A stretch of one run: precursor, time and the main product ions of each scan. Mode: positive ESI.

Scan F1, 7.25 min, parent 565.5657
m/e: 281.2820 282.2673 283.2695 284.2788 299.2928 300.2970 309.3142 310.2997 311.3026 312.3106 327.3267 328.3284 565.5679
Abund: 149 999 202 36 176 40 149 865 264 59 167 44 42

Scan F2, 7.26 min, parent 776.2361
m/e: 167.0331 223.0474 225.0274 281.0389 284.9975 299.0506 300.0500 355.0616 356.0613 357.0594 359.0201 360.0196 371.0925 429.0821
Abund: 151 341 142 135 284 511 191 999 350 255 509 156 286 272

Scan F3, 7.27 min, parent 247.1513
m/e: 83.0288 107.0306 120.0547 124.0599 125.0628 148.0623 149.0649 154.0493 165.0908 189.0942
Abund: 46 73 88 999 129 300 31 91 114 42

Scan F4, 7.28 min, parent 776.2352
m/e: 223.0471 225.0263 284.9974 299.0511 300.0517 341.0085 355.0613 356.0621 357.0616 359.0194 360.0223 361.0183 371.0927 429.0807
Abund: 330 189 338 445 154 107 999 354 145 429 124 121 269 186

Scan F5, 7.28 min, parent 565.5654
m/e: 281.2814 282.2664 283.2686 284.2796 299.2939 300.2975 309.3143 310.2992 311.2995 312.3102 327.3264 328.3313 565.5654
Abund: 206 999 195 40 179 50 132 971 215 47 179 66 68

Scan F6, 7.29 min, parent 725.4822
m/e: 194.9816 198.9540 216.9686 483.2523 484.2599 495.2639 497.2719 549.4467 551.3267 551.4974 685.4378 686.4440 687.4421 725.4807
Abund: 41 392 53 139 49 63 122 48 106 63 359 204 51 999

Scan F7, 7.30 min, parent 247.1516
m/e: 83.0276 107.0311 120.0532 124.0596 125.0625 148.0629 154.0493 165.0905
Abund: 40 48 111 999 87 212 115 115

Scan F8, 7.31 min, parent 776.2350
m/e: 223.0475 225.0267 281.0364 284.9964 299.0499 300.0505 355.0607 356.0622 357.0578 359.0208 360.0222 361.0169 371.0933 429.0831
Abund: 313 123 136 296 488 103 999 378 218 360 151 112 227 143

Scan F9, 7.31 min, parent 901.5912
m/e: 197.1093 725.4353 901.5901
Abund: 6 7 999

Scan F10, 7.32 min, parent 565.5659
m/e: 281.2821 282.2668 283.2737 299.2934 300.2970 309.3165 310.2996 311.3034 312.3084 327.3272 328.3310 565.5609
Abund: 217 919 176 190 70 179 999 222 32 217 32 50

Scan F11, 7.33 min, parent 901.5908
m/e: 194.9844 197.1086 901.5898
Abund: 9 7 999

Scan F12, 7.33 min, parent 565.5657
m/e: 281.2828 282.2671 283.2691 284.2783 299.2935 300.2950 309.3151 310.2993 311.3013 312.3110 327.3273 328.3340 565.5639
Abund: 114 913 256 45 125 40 97 999 227 51 178 87 77

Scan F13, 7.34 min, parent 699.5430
m/e: 95.0544 108.9987 137.1066 194.9828 313.2647 369.2556 370.2596 509.4544 510.4578 531.4366 620.5245
Abund: 40 33 36 999 109 125 32 250 64 56 48

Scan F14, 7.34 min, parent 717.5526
m/e: 84.9963 95.0528 109.0722 127.0116 137.1065 145.0241 194.9828 207.1934 225.2031 313.2617 369.2551 370.2579 383.2726 387.2629
Abund: 240 213 176 360 351 562 692 210 281 178 999 313 177 472

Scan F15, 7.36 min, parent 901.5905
m/e: 369.2557 370.2556 387.2718 388.2692 725.4370 739.4936 739.5491 901.5916
Abund: 11 8 10 8 13 22 7 999

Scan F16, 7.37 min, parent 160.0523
m/e: 115.0255 117.0297 130.0387 132.0545 142.0397 143.0484 158.0357 160.0535
Abund: 156 143 999 262 45 195 51 238

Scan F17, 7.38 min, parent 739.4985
m/e: 190.8798 194.9841 299.2443 409.2468 469.2752 470.2767 497.2680 498.2733 499.2729 509.4558 563.4666 564.4620 737.4861 739.4982
Abund: 9 20 27 9 31 9 249 73 11 12 49 23 24 999

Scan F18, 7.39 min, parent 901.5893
m/e: 194.9834 197.1102 497.2665 739.5003 740.5054 761.4805 762.4813 901.5910
Abund: 6 6 9 50 11 16 10 999

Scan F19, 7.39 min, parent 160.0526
m/e: 115.0254 117.0283 130.0387 131.0455 132.0541 141.0320 142.0390 143.0463 144.0501 158.0370 160.0526
Abund: 306 125 999 130 274 66 123 251 52 55 493

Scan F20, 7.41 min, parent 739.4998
m/e: 299.2501 453.2801 469.2715 470.2765 497.2687 498.2731 499.2785 563.4619 564.4659 739.4990
Abund: 9 14 42 9 239 67 16 36 23 999

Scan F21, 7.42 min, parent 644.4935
m/e: 121.9989 160.0193 161.0230 178.0308 179.0165 196.0436 242.2308 299.2466 312.2419 313.2459 344.2160 345.2206 384.2503 420.2704
Abund: 662 896 115 134 220 209 278 180 982 239 999 296 167 115

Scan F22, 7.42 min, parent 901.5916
m/e: 194.9842 497.2694 739.4999 740.5057 761.4845 762.4845 901.5908
Abund: 19 61 328 69 64 35 999

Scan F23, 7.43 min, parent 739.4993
m/e: 299.2459 453.2789 469.2755 497.2695 498.2739 499.2765 563.4639 564.4675 739.4988
Abund: 12 11 25 266 80 12 44 20 999

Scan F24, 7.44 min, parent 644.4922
m/e: 121.9997 132.0219 160.0194 161.0220 178.0329 179.0156 196.0452 242.2304 299.2451 312.2420 313.2463 344.2161 345.2186 384.2472
Abund: 576 88 674 91 173 181 124 121 198 999 147 796 221 79

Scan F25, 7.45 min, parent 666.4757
m/e: 396.2473 439.1963 440.2012 442.2558 443.2658 444.2544 495.2617 496.2671 551.3260 552.3282 607.3911 608.3948 663.4425 666.4758
Abund: 61 113 84 189 46 46 389 134 206 56 90 58 66 999

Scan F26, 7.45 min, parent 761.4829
m/e: 160.9605 194.9832 287.1846 344.1729 345.1775 497.2746 501.2424 519.2530 520.2554 521.2599 743.4737 744.4723 761.4813
Abund: 19 20 33 16 22 18 39 360 111 20 15 13 999

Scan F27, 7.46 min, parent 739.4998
m/e: 299.2475 321.2310 469.2713 497.2686 498.2719 499.2715 563.4654 564.4676 605.4790 739.4991
Abund: 18 11 33 280 77 10 42 23 11 999

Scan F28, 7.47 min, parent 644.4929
m/e: 114.0088 121.9998 160.0199 178.0317 179.0176 196.0455 242.2326 299.2456 312.2443 313.2459 344.2151 345.2202 384.2486 420.2688
Abund: 71 391 999 161 222 262 114 122 603 244 845 246 162 112

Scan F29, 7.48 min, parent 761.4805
m/e: 137.1064 184.0497 194.9842 218.0458 287.1859 344.1739 519.2525 520.2557 743.4662 759.3763 761.4794
Abund: 21 24 63 30 60 26 428 88 45 27 999

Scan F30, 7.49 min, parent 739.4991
m/e: 198.9555 199.0039 299.2472 321.2320 453.2796 469.2729 497.2700 498.2720 499.2769 563.4620 564.4672 605.4712 739.4987
Abund: 12 12 14 9 12 30 260 81 15 43 17 8 999

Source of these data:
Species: Micrococcus sp.
Acquired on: impact HD
Sample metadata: material: culture extract of skin isolate; extract: SPE HLB, 100% MeOH elution; setting: human skin isolate; medium: TSB
Dataset: Human Skin Microbiome Isolates
